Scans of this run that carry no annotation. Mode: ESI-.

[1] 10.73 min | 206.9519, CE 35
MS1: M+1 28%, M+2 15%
|Mass|I|
|:---|:---|
|74.9926|2|
|126.9039|1|
|132.9833|7|
|140.9647|1|
|188.9405|1|
|206.9519|100|

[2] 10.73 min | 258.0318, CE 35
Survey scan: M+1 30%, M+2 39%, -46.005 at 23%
|Mass|I|
|:---|:---|
|74.9926|9|
|132.9832|11|
|133.9840|10|
|174.9945|8|
|186.9950|9|
|191.9750|50|
|200.0406|25|
|212.0263|14|
|222.0101|11|
|230.0368|23|
|231.9678|42|
|240.0213|100|
|244.9317|20|
|258.0318|68|

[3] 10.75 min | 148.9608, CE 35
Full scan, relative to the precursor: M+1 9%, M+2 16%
|Mass|I|
|:---|:---|
|74.9926|53|
|78.9578|3|
|90.9323|2|
|106.0398|2|
|148.9610|100|

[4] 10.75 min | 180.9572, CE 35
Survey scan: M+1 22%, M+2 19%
|Mass|I|
|:---|:---|
|74.9926|100|
|140.9646|43|
|158.9753|13|
|180.9569|4|

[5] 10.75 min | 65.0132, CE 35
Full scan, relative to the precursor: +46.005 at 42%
|Mass|I|
|:---|:---|
|64.0055|2|
|64.9691|1|
|65.0133|100|

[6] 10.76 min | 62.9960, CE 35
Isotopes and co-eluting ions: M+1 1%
|Mass|I|
|:---|:---|
|62.9961|100|

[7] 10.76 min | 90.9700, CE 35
|Mass|I|
|:---|:---|
|50.0024|6|
|59.9661|1|
|64.0179|1|
|74.9896|10|
|82.0333|1|
|90.9701|100|

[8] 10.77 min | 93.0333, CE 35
|Mass|I|
|:---|:---|
|57.9919|1|
|65.0133|4|
|65.0385|2|
|65.9973|2|
|66.0166|1|
|73.0102|4|
|74.9896|2|
|90.9701|1|
|93.0333|100|

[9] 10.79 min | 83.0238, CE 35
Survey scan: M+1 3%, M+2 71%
|Mass|I|
|:---|:---|
|65.0133|1|
|68.0004|1|
|83.0239|100|

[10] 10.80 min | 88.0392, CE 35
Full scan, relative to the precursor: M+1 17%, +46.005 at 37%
|Mass|I|
|:---|:---|
|51.9852|17|
|75.9979|19|
|88.0393|100|

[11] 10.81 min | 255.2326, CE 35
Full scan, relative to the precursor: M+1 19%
|Mass|I|
|:---|:---|
|74.9927|1|
|148.9608|1|
|172.9759|1|
|214.9329|1|
|215.9433|1|
|219.8238|2|
|228.9329|1|
|228.9443|1|
|241.9226|1|
|241.9347|1|
|255.2328|100|

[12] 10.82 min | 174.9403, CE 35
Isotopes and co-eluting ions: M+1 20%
|Mass|I|
|:---|:---|
|65.0133|5|
|74.9926|35|
|76.9901|11|
|133.0395|4|
|133.0508|4|
|134.0350|10|
|134.9808|46|
|148.0508|9|
|148.9610|100|
|156.9433|7|
|174.9404|11|

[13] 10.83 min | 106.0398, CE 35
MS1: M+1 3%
|Mass|I|
|:---|:---|
|59.9953|2|
|64.0181|11|
|65.0133|15|
|103.9191|1|
|106.0399|100|

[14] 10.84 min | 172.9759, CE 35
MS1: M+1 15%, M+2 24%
|Mass|I|
|:---|:---|
|74.9926|51|
|90.9701|16|
|132.0556|7|
|132.9833|100|
|154.9465|62|
|154.9581|13|
|172.9760|90|

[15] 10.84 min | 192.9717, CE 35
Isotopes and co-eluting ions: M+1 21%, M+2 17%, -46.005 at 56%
|Mass|I|
|:---|:---|
|58.9464|1|
|61.9871|1|
|74.9926|1|
|76.0382|1|
|82.0399|1|
|134.9808|2|
|146.1393|1|
|148.9610|1|
|151.0612|1|
|152.9537|1|
|190.9743|2|
|192.9718|100|

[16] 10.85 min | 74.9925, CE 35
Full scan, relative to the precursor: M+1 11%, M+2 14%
|Mass|I|
|:---|:---|
|74.9926|100|

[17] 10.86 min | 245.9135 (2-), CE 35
|Mass|I|
|:---|:---|
|74.9926|56|
|219.9337|24|
|219.9442|12|
|220.4341|11|
|220.4453|12|
|225.6280|13|
|228.9502|11|
|232.9236|100|
|233.4240|24|
|241.4415|16|
|241.9401|15|
|245.9126|16|
|254.9303|13|
|338.8954|25|

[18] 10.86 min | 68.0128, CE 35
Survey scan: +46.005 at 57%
|Mass|I|
|:---|:---|
|50.0024|37|
|65.9973|4|
|68.0130|100|

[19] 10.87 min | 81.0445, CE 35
|Mass|I|
|:---|:---|
|53.9739|1|
|64.0180|5|
|65.0133|16|
|81.0446|100|

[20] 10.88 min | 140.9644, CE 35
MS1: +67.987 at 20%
|Mass|I|
|:---|:---|
|63.9611|4|
|74.9926|100|

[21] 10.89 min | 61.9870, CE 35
|Mass|I|
|:---|:---|
|61.9871|100|
|61.9951|17|

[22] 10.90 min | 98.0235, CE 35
|Mass|I|
|:---|:---|
|66.9902|4|
|66.9996|3|
|68.0130|7|
|70.0287|8|
|98.0236|100|

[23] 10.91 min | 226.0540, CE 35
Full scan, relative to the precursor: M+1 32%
|Mass|I|
|:---|:---|
|57.0334|95|
|61.9871|12|
|64.9691|5|
|67.0119|5|
|67.0745|5|
|72.0803|4|
|74.9925|8|
|92.0493|13|
|93.0332|7|
|141.0004|37|
|156.0116|100|
|209.1555|5|
|226.0540|77|

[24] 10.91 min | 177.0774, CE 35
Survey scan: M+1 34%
|Mass|I|
|:---|:---|
|61.9871|34|
|74.9926|14|
|76.9901|26|
|78.9176|41|
|79.9917|11|
|82.0399|17|
|103.9191|27|
|108.0554|21|
|118.0400|13|
|136.0502|11|
|136.9784|30|
|150.0663|20|
|150.9583|100|
|177.0773|23|

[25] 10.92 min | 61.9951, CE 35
|Mass|I|
|:---|:---|
|61.9871|100|
|61.9951|16|

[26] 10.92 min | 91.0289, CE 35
|Mass|I|
|:---|:---|
|50.0024|19|
|64.0181|3|
|74.9895|37|
|75.9609|4|
|76.9139|3|
|91.0289|100|

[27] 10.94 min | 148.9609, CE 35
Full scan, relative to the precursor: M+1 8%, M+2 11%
|Mass|I|
|:---|:---|
|74.9926|57|
|148.9609|100|

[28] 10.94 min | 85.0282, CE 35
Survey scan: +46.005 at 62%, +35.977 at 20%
|Mass|I|
|:---|:---|
|57.0334|20|
|79.0450|9|
|85.0283|100|

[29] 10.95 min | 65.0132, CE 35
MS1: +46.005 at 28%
|Mass|I|
|:---|:---|
|63.9612|1|
|64.0054|2|
|64.9690|1|
|65.0133|100|

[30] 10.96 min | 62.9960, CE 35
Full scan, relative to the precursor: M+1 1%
|Mass|I|
|:---|:---|
|60.9919|1|
|62.9961|100|

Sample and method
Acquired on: Q Exactive
Material: standard mix of compounds in water
Run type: standard
Method: HILIC negative mode DDA
Run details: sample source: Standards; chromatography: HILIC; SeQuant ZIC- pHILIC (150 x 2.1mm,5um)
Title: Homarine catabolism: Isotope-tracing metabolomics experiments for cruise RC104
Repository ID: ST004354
